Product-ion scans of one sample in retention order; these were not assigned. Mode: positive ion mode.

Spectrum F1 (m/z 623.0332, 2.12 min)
# 5-20%
289.943,331.953,351.960,393.972,413.979,415.973,455.985,457.983,541.010
# >20%
475.994,477.989,540.007,558.013,623.031

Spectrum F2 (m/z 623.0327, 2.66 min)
# 5-20%
289.947,331.954,351.958,413.973,415.970,457.982,541.005
# >20%
393.968,455.988,475.993,477.990,540.006,558.020,623.032

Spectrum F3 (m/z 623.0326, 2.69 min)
# 5-20%
289.945,331.956,351.957,413.975,415.970,455.988,457.988,541.010
# >20%
393.969,475.994,477.990,540.006,558.017,623.032

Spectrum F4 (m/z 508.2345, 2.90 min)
# 5-20%
163.115
# >20%
126.026,145.103,157.106,195.117,208.064,209.105,209.131,223.116,291.172,301.191,319.206,329.186,347.193

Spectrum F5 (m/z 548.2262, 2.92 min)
# 5-20%
126.026,208.066,209.137,349.216,351.222,367.224,405.197,423.215,424.223,530.197,530.234,531.219
# >20%
148.009,548.221

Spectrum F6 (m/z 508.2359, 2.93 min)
# 5-20%
145.107,147.120,159.118,209.127,211.115,305.171
# >20%
126.027,157.105,163.117,208.069,291.176,319.202,329.195,347.205

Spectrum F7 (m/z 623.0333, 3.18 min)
# 5-20%
289.945,331.956,351.959,413.974,415.976,457.984,541.011
# >20%
393.970,455.988,475.994,477.988,540.007,558.017,623.032

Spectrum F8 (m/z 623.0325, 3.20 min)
# 5-20%
289.945,331.954,351.958,413.975,415.971,457.984,541.007
# >20%
393.969,455.987,475.994,477.988,540.007,558.016,623.032

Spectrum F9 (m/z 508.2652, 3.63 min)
# >20%
126.027,157.105,163.115,173.101,187.112,195.119,208.066,209.099,209.136,225.125,264.155,333.221,347.199,458.237

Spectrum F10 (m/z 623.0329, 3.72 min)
# 5-20%
289.944,331.954,351.960,413.977,415.972,457.984,541.010
# >20%
393.970,455.990,475.993,477.992,540.007,558.017,623.030

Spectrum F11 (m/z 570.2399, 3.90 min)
# 5-20%
157.104,171.120,225.156,236.063,243.137,317.224,335.219,516.214,534.218,552.231,553.220,553.253,568.224
# >20%
570.240

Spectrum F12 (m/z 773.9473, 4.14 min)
# <5%
338.256
# 5-20%
337.252,464.268,481.279,499.291,516.299
# >20%
462.266,463.270,480.276,498.286

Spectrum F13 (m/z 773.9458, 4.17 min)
# <5%
338.255,482.277
# 5-20%
337.252,464.266,481.280,499.290,516.297
# >20%
462.266,463.269,480.276,498.287

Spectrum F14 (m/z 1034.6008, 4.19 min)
# <5%
1032.599
# 5-20%
337.252,464.268,481.280,482.278,499.290,516.297,1031.595
# >20%
462.266,463.269,480.276,498.287

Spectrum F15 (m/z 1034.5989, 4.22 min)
# <5%
517.300,1032.598
# 5-20%
337.252,464.267,481.280,482.278,499.291,516.298,1031.595
# >20%
462.266,463.270,480.277,498.287

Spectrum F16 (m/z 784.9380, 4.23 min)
# 5-20%
337.253,413.267,481.283,499.292,502.256,516.299,540.282
# >20%
462.266,463.268,480.278,498.287,520.273,538.280,539.284

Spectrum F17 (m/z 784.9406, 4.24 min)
# 5-20%
464.271,481.280,499.290,502.260,516.300,540.278
# >20%
337.253,462.267,463.270,480.276,498.287,520.274,538.282,539.286

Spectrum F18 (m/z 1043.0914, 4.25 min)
# 5-20%
463.273,481.279,517.299,520.269,1033.599
# >20%
462.266,480.278,498.287,499.291,516.300,538.281,539.285,1031.596,1032.594

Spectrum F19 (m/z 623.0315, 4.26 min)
# 5-20%
289.942,331.954,351.961,413.977,415.973,455.988,457.984,541.013
# >20%
393.971,475.995,477.990,540.006,558.017,623.032

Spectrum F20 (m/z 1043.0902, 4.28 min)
# 5-20%
463.271,481.280,517.298,520.267,1033.586
# >20%
462.266,480.275,498.287,499.292,516.298,538.280,539.277,1031.599,1032.602

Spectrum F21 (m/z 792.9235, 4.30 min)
# 5-20%
464.266,481.287,498.290,500.209,502.260,518.232,520.271,539.285,560.262
# >20%
337.255,462.266,463.268,480.276,538.282

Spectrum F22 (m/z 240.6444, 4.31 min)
# 5-20%
109.112,128.025,133.105,157.107,159.119,161.136,169.108,171.120,173.132,200.153,237.171
# >20%
108.016,126.026,145.105

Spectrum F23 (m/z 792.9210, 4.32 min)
# 5-20%
462.206,464.265,481.280,500.211,502.266,520.264,539.291,560.257
# >20%
337.252,462.267,463.274,480.272,498.287,538.277

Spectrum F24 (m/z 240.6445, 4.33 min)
# 5-20%
105.073,108.002,145.105,157.108,169.106,171.108,173.138,183.110,195.120,197.135,200.155,213.165
# >20%
126.027,159.118

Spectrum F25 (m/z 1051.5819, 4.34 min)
# <5%
1032.596
# 5-20%
463.269,481.285,499.290,516.297,517.306,520.269,540.280,1031.599
# >20%
462.266,480.277,498.290,538.281,539.284

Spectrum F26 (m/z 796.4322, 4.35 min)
# 5-20%
337.249,413.267,462.197,481.277,500.208
# >20%
462.268,463.267,480.278,498.288,520.269,538.281,539.290,540.279,560.252

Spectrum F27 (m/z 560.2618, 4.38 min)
# <5%
157.106,205.096,213.146,213.171,298.125,319.248,486.257,506.251,524.261,536.228,554.247,557.240
# 5-20%
337.253
# >20%
560.261

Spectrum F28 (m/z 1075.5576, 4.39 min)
# 5-20%
463.272,481.283,498.259,516.301,520.268,540.283
# >20%
462.264,480.271,498.292,538.280,539.289,560.263,561.272,1075.558

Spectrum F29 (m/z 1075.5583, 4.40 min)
# 5-20%
462.265,520.271,542.249,561.220,561.263,562.243,1057.563
# >20%
480.278,498.286,538.279,539.279,540.285,560.264,1075.555

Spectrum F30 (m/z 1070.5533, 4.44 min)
# 5-20%
413.276,498.290,500.204,540.297,554.254,555.240,561.261,1053.607
# >20%
462.269,480.283,520.263,538.275,539.277,560.259

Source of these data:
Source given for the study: animalia
Instrument: maXis
Preparation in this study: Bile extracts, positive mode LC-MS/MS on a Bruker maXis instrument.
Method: positive mode LC-MS/MS, maXis
Material: bile
Data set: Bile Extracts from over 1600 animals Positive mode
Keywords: Bile Acids, Animals, Bile Salts
